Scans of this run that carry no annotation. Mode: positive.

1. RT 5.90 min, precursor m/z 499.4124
strong (>30%): 396.3484
medium (5-30%): 417.0721 350.8455 415.2025 476.2682 438.8713 258.9565 299.1670 176.1083 451.2008 375.2010 398.3476 395.1323 397.3591 479.3230 497.2895 275.9514 345.0902 381.9428 199.1653 229.0385 337.1047 357.9148 227.1948 469.3045 452.8027 267.0452 411.4559

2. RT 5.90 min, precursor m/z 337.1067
strong (>30%): 337.1057 183.9985 316.8824 147.0784 177.0964 331.2393 289.1703 142.9417 257.0183
medium (5-30%): 272.8821 204.8842 297.9922 298.8954 279.0145 294.6829 294.2838 177.1652 334.3982 292.0848 325.0992 294.0212 278.2248 294.7717

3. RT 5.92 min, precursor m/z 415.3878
strong (>30%): 415.3885 296.2952 297.2992
medium (5-30%): 151.0785 233.0787 103.0473 143.1272 120.1037 355.1551 298.2975 116.9086 272.1634 299.2083 310.2924 160.0962 114.0630 129.0479 195.1263 263.1256 333.8677 335.1439 413.2120 192.9829 359.1645 289.2244 315.2002 357.1743 295.1848

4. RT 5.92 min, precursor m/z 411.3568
strong (>30%): 308.2940 411.3620 331.2176 316.2493 309.2955
medium (5-30%): 311.0528 296.2891 260.0934 308.3526 325.1350 369.1644 359.2399 304.1424 320.0790 389.8626 251.2348 337.1449 391.0215 345.3340 392.1426 195.9547 247.9027 395.2548 310.3554 265.1287 330.2993 316.1186 121.0984

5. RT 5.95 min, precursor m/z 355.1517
strong (>30%): 355.1507
medium (5-30%): 142.9346 316.1327 337.1777 192.8835 165.1640 276.1826 288.9236 142.9940 326.9082 314.2057 331.3081 337.2288
weak (<5%): 330.0573

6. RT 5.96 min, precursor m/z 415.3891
strong (>30%): 415.3930 296.2946 355.1570 133.0671 141.9666 152.0746 381.1197 312.2946 395.1363 335.2421 349.1459 387.1433 355.2045 413.3736 103.0614 289.2210 297.3371 351.1808 369.1762 395.0888 282.1347 389.8823
medium (5-30%): 370.3342 371.1878 277.0985 228.1638 245.0718 397.3087

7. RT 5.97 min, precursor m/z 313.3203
strong (>30%): 268.2635 313.3205 269.2663
medium (5-30%): 85.1026 149.0600 212.1986 211.2124 311.2631 187.8721 185.9967 266.9088 295.2223

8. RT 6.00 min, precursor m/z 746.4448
strong (>30%): 227.2020 746.4419 744.4633 743.9392
medium (5-30%): 735.9496 296.2958 735.4340 271.1477 421.3438 349.1757 232.0692 736.9556 650.7236 733.9826 95.0498 655.3873 743.4449 414.2634 531.3417 228.2089 404.2296 589.8572 321.1165 569.3165 509.2594 154.0101 107.0674 744.4087

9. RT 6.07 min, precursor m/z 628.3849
strong (>30%): 317.1750 120.9576 318.1764
medium (5-30%): 319.1736 227.2044 317.2570 297.1273 228.2031 138.9646 122.9482 89.0611 334.2012 177.1066 233.0691 503.8800 335.1891 533.6249 611.3549 394.9971 228.0462 248.0367 353.2842
weak (<5%): 318.0967 334.2702 227.7821 320.1707

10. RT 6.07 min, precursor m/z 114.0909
strong (>30%): 114.0912
medium (5-30%): 114.1668
weak (<5%): 114.2539

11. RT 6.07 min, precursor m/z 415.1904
strong (>30%): 369.1630 387.1678 392.1748 190.9524 127.1441 154.9326 370.1662 395.3448
medium (5-30%): 296.2918 103.0572 273.1344 136.9214 371.1662 175.0122 273.1903 172.9407 410.1898 174.9675 192.8761 187.0225 269.1735 351.1438 393.1856 271.1929 371.0988 378.2291 120.9253 201.9774

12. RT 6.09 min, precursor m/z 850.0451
strong (>30%): 807.9995 850.0366
medium (5-30%): 563.9592 808.9996 544.9862 227.1344 263.0250 245.9278 197.1192 328.9666 472.9193 267.9940 696.3231 166.0282 790.9894 676.9711 296.2986 225.9286 299.9198 299.9542 748.0071 808.1171 391.9251 523.9699 812.9562 340.9252 534.2036 655.9963

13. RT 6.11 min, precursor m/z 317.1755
strong (>30%): 120.9576 150.0762 133.0919 120.9757 83.0826 260.1891
medium (5-30%): 315.3337

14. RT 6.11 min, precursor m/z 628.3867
strong (>30%): 317.1746 318.1774 120.9551
medium (5-30%): 319.1725 312.2173 138.9669 335.1869 273.0721 339.1637 227.1975 436.3835 369.1560 320.1886 321.9661 387.1855 190.9525 233.9197 359.1977 551.3538 265.2545 358.2000
weak (<5%): 319.8045 320.0215 339.2830 314.7021 317.2606

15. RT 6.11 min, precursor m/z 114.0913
strong (>30%): 114.0909
weak (<5%): 104.1458

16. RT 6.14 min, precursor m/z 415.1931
strong (>30%): 369.1621 387.1722
medium (5-30%): 370.1700 310.3094 172.9422 190.9500 227.1946 371.1587 393.1741 388.1682 410.1860 385.2869 129.0657 154.9329 323.1802 271.9171 333.1356 392.1026 218.9937 227.1436 373.1535 139.9812 272.1991 156.9199 351.1464 392.1817 407.1719 136.9264

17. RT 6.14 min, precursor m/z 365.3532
strong (>30%): 320.2907 365.3520 133.0812 253.1728
medium (5-30%): 320.3277 209.1054 320.3161 89.0612 321.2968 323.3160 317.1899 319.2787 277.1378 320.7938 319.0976

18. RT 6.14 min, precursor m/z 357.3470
strong (>30%): 296.2936
medium (5-30%): 298.3521 355.3763 198.1870 318.1750 296.3468 324.3213 297.3007 281.0534 335.1952 221.9455 340.1588 298.3007 317.1761 308.0164 357.3428 355.6612
weak (<5%): 299.0634 340.0635

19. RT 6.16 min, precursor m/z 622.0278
strong (>30%): 622.0324 429.3185 430.3338 479.2748
medium (5-30%): 288.9335 167.9965 619.8903 336.3420 459.9968 227.1941 475.9886 558.9707 476.0249 313.2372 278.9878 540.0071 312.2217 285.9473 352.9635 560.0569 314.8260 292.9142 558.0358 227.9265 247.9307 618.2172 316.9389 477.9961

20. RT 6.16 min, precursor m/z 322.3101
strong (>30%): 322.3112
medium (5-30%): 265.2516 167.1061 158.0901
weak (<5%): 281.2103 298.8815 320.7264

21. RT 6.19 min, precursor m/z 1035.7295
strong (>30%): 447.3551
medium (5-30%): 448.3564 389.3462 344.2925 449.3700 345.2946 322.3128
weak (<5%): 447.2023 323.3094 447.4045 261.2136 391.3495 326.0425 466.1445 448.4525 345.3672 390.3518 742.5726 448.4065 375.4398 741.5240 459.9033 761.5208 446.7274 342.2488 228.1488 760.5310 385.3655

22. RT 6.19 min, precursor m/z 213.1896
strong (>30%): 136.1066 169.1374 171.1133 107.0921 173.1529 211.1893 143.1105 168.1385 97.0644 196.1694 157.1219 140.1109 210.1819 182.1474 85.0990 197.2034 154.1211 95.0827

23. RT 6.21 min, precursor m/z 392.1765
strong (>30%): 369.1641 136.9217 351.1096 387.1734 117.0849 85.1007 149.0233
medium (5-30%): 138.9155 251.0518 190.9554 232.1355 351.1712 367.1877 167.0778 387.1116 333.1340 369.9475 387.4558 389.4777

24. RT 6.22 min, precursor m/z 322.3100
strong (>30%): 322.3120
medium (5-30%): 205.8610 93.0714 112.1179 303.2480 81.0709 199.8810 265.2545 319.8438

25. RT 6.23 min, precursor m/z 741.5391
strong (>30%): 447.3541 448.3550
medium (5-30%): 344.2872 469.9198 391.3628 150.0464 177.1120 255.2330 322.3159 449.3628 584.3743 323.3124 353.9237 448.4300 447.3952 389.3597 450.8033 450.3602 575.8420 249.7556 218.1560 451.1283 661.3336

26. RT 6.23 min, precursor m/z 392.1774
strong (>30%): 149.0236 369.1530 95.0477 387.1658 352.1494 136.9222 274.2265 271.2061 351.1418 240.2344 333.2934 371.1505 154.9276 388.1642 174.1035 372.1721 204.1077 312.8464
medium (5-30%): 370.1658 369.3357 389.1557 373.9538

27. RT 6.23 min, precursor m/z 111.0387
strong (>30%): 99.0129 100.0323 87.0038

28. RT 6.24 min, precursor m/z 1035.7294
strong (>30%): 447.3529 448.3578
medium (5-30%): 344.2905 922.0045 421.3548 327.2025 425.3865 390.3488 448.4174 407.1799 296.8534 323.3124 272.8357 407.6694 429.3441 641.3795 1019.8127 322.3074 345.2891 155.0997 174.9807 339.1527 521.0212 429.0311 344.8902 667.3183 389.3460 858.9814

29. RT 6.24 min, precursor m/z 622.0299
strong (>30%): 429.3175 622.0281 430.3144 312.2241
medium (5-30%): 534.0064 430.3379 540.0056 265.1639 476.0201 245.9405 246.9204 558.0107 203.9686 290.9167 391.9727 422.9749 393.9650 396.9673 395.2897 269.9276 432.6541 291.9315 322.3302 408.3239 411.9796 413.9893 473.9751 289.9343

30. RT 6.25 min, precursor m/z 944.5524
strong (>30%): 339.1562 633.3436
medium (5-30%): 317.1744 655.3236 340.1627 318.1773 274.8802 357.1572 334.2089 339.1900 655.4578 355.1240 651.3629 557.0217 667.3161 213.8903 197.9857 354.8895 341.1603 471.1060 634.3633 668.3103 519.9150 198.2319 453.0815 646.3487 434.1775 931.5353

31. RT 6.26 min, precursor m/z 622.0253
strong (>30%): 622.0252 429.3174
medium (5-30%): 272.1009 312.2198 269.9931 118.0894 247.9431 288.9266 294.9250 373.9704 475.9901 247.0237 394.9778 115.0843 268.9130 540.0073 409.3412 619.4485 285.1611 209.8335 393.9789 432.3361 287.9442 314.2160 334.1834 308.9977 133.0943 248.9270

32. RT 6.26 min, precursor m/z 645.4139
strong (>30%): 317.1764 319.1617 118.0829 172.9414 120.9608 334.2198 449.1295 355.1217 318.1823
medium (5-30%): 136.9217 227.2006 329.1366 339.1478 309.2809 358.1853 471.1189 369.1526 611.3705 432.1129 307.1937 309.3054 317.6789 335.8463

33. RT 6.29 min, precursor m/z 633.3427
strong (>30%): 339.1594
medium (5-30%): 142.9374 319.1834 340.1627 340.2502 339.2045 473.2621 341.1664 317.1815 613.4522 263.9615 631.8406 571.3391 209.1058 474.2747 318.1968 339.0750 430.3465
weak (<5%): 197.2258 336.1710 339.7635 357.1631 302.9717 295.0653 319.8123 227.2070 478.5052 336.9004

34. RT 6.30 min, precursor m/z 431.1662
strong (>30%): 369.1627 136.9212 429.3126 227.1980 113.9612
medium (5-30%): 133.0830 421.2480 167.0112 410.1884 392.1781 181.0549 385.1296 350.1310 408.1501 228.1969 95.0847 268.1575 429.2559 193.9175 269.1611 429.3428 287.1725 367.1276 387.1831 428.8837 328.3044 390.1729 133.9766

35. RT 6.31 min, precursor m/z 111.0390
strong (>30%): 98.5159 77.9986 82.9976 99.0111
medium (5-30%): 98.7008 99.4012

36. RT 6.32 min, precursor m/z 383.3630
strong (>30%): 322.3102 323.3121 383.3636 381.3811
medium (5-30%): 322.3585 294.2805 341.1429 195.0653 184.1982 324.3219 282.2818 203.1749 319.9618 323.6721
weak (<5%): 323.0916 324.1645 323.2524 300.3202 329.1623 346.0993

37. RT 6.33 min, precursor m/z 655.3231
strong (>30%): 340.1585 339.1560 655.3250 142.9335 224.2025
medium (5-30%): 227.2040 342.1460 296.2926 341.1575 410.1869 353.6552 595.3307 399.2490 409.2372 341.3375 483.8866 362.9648 258.8735 366.1228
weak (<5%): 506.1196

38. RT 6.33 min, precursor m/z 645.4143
strong (>30%): 317.1757 318.1783 317.2417 120.9585 228.2047
medium (5-30%): 312.2391 305.1488 333.1369 200.1879 339.1593 240.9318 260.1128 227.2220 619.4048 133.0856 205.1006 314.2305 583.4005 212.1410 371.1650 492.8134 564.3565 335.1841 480.2464 635.9048 638.3837 576.2965 352.7063

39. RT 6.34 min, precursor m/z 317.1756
strong (>30%): 120.9566 150.0637 155.1372 237.1879 138.9649 257.0758 149.0620
medium (5-30%): 266.8959 187.1073

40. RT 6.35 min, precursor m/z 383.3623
strong (>30%): 323.3152 322.3088 383.3606 324.3326 133.0807
medium (5-30%): 367.2686 133.0624 381.3826 365.1534 326.1790 303.0514 340.0678 111.1142 381.3216 340.1595 326.3873 325.3287 359.1420 247.2427

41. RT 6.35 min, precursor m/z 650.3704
strong (>30%): 339.1571
medium (5-30%): 340.1580 238.8810 339.1990 495.7868 342.1570 646.9005 341.1517 648.3929 142.9381 357.1636 619.3849 317.1657 339.0018 549.2657 369.1645 492.7957 343.8616 228.1969 365.1306 647.8919 650.3636 337.1059 439.2464 209.8165 319.1711 338.1714 229.2131

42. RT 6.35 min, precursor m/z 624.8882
strong (>30%): 317.1802 227.2002 312.2180
medium (5-30%): 622.0283 219.1240 99.0408 330.7801 188.1175 330.2416 328.8774 623.0219 339.1523 307.1767 613.9004 334.0312 89.0557 247.0927 521.2537 231.9238 616.8741 226.1863 287.9445 296.9362 264.1457 228.2090 471.3439 314.2203 432.2622

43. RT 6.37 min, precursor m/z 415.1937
strong (>30%): 369.1620 387.1713 136.9219 310.3219 204.9697
medium (5-30%): 85.1027 192.9608 351.1467 397.2217 156.9625 237.1359 327.9084 390.8958 394.8915 318.1650 334.1440 333.1378 344.8836 369.1188 370.1622 289.0487 336.2185 413.3738 154.9326 371.1611 172.9450 201.9761 338.1496

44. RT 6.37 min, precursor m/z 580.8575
strong (>30%): 227.2026 111.0471
medium (5-30%): 99.0448 255.2304 287.1557 331.7136 150.0418 133.0856 572.8417 479.2318 580.8520 138.0618 228.2070 176.9748 126.9293 569.8956 572.3381 548.9910 282.9535 339.1666 578.8860 385.2565 418.2180 403.1073 183.1716 475.1281 206.0155 419.1292

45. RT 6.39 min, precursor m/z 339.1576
strong (>30%): 339.1532 296.2944
medium (5-30%): 239.8468 316.3662 142.9395 144.9357 296.3371 86.0959 291.0836 239.2468 337.1195 179.1022 248.8804

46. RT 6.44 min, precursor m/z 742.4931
strong (>30%): 227.1996 742.4999
medium (5-30%): 89.0632 725.4518 133.0915 447.3497 210.0729 87.0522 726.4666 287.1928 738.9584 659.3784 688.8490 155.0704 134.0871 445.2918 277.0953 738.4275 255.2322 682.6021 158.9614 316.2601 406.1264 447.3876 557.3792 228.1978 339.1670 347.1430

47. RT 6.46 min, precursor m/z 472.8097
strong (>30%): 227.2000
medium (5-30%): 462.4996 228.2062 166.0903 426.1959 464.8052 218.1038 134.0965 213.9605 188.1013 376.1069 389.0432 232.8999 287.1796 367.3490 410.1671 335.2243 426.1672 131.9723 187.0313 335.1188 260.0553 301.2064 377.2195 255.0528 372.1579 280.8576 365.1385

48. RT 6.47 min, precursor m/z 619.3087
strong (>30%): 619.3087 499.3564
medium (5-30%): 617.3044 287.1475 539.3718 177.1098 542.6610 453.7810 531.9565 617.6912 474.0241 253.9428 537.9431 339.1572 539.4221 283.1115 239.0880 558.0275 393.9679 411.1097 265.1031 314.8619 617.3735 303.0378 255.2306 244.9352 500.4115 558.3187

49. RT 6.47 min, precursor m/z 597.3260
strong (>30%): 517.3708
medium (5-30%): 518.3699 256.2332 519.4053 211.2070 155.0779 514.4351 133.0881 594.0292 261.1336 534.2653 363.3326 152.1116 257.2386 437.1785 496.3596 531.1589 557.1262 171.1369 514.7930 233.9083 234.8701 255.2310 287.1256 465.3814 312.8192 224.0211 236.9678

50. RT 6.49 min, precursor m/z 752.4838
strong (>30%): 752.4845
medium (5-30%): 748.5324 551.3029 228.2033
weak (<5%): 711.9349 749.4544 370.1434 750.4713 164.9241 376.2034 228.2272 492.4344 133.0786 438.1434 562.1913 205.0154 255.2263 645.3953 749.9377 462.9530 749.6910 339.1815 572.2476 615.8828 733.1381 750.6656 375.2037 667.3511

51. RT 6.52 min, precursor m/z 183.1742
strong (>30%): 95.0853 183.1716 85.1037 81.0721 97.1007 138.1365 159.9714 99.9669 103.9899 83.0901 93.0716 97.9694 140.9593 141.9571 148.9601
medium (5-30%): 113.1329

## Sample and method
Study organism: Homo sapiens
MS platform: maXis
Study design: Personal beauty products brought in by volunteers were analysed by LC-MS/MS to catalogue ingredients that later appear on skin. The products were sampled before the study (T0) and when volunteers returned to their normal routine (weeks 7-9). Each run is one product from one volunteer.
Material: personal beauty product
Method: UPLC-Q-TOF maXis positive mode
Project: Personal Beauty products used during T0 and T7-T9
